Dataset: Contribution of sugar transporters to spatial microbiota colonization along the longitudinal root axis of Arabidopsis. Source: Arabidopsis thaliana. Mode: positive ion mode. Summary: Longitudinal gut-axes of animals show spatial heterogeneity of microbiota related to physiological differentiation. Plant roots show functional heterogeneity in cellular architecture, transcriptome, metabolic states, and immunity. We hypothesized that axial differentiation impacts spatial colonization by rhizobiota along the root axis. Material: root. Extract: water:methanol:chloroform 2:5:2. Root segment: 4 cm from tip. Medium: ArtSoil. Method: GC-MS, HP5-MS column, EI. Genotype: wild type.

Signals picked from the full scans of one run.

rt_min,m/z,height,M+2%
18.31,78.030,4.2e3,-
18.34,78.027,4.1e3,-
18.34,319.154,5.2e3,19
18.34,307.153,4.8e3,-
18.34,332.153,3.7e3,-
18.34,217.102,1.7e4,9
18.34,191.090,9.8e3,-
18.34,331.154,8.5e3,-
18.34,103.056,5.1e3,-
18.34,205.104,3.7e3,-
18.34,259.116,3.5e3,-
18.34,133.059,3.3e3,-
18.37,78.029,4.4e3,-
18.37,204.098,1.1e4,-
18.37,361.165,4.8e3,-
18.37,182.074,3.5e3,-
18.37,169.067,3.3e3,-
18.41,217.095,9.1e3,-
18.43,301.066,4.8e3,-
18.43,389.125,1.1e4,18
18.43,300.068,8.1e3,-
18.43,191.090,8.1e3,14
18.43,343.153,4.2e3,-
18.43,432.194,3.4e3,-
18.43,470.149,3.0e3,21
18.43,387.138,2.4e4,-
18.43,433.200,3.9e3,20
18.43,749.273,3.5e3,53
18.43,221.082,3.3e3,-
18.43,133.014,3.2e3,-
18.44,305.139,3.4e3,-
18.44,133.045,3.0e3,-
18.46,105.033,1.1e4,-
18.46,204.097,8.2e3,-
18.46,77.028,5.2e3,-
18.46,217.101,2.1e4,-
18.46,218.104,5.6e3,-
18.52,295.099,5.8e3,23
18.52,221.083,1.1e4,-
18.52,369.118,4.5e3,25
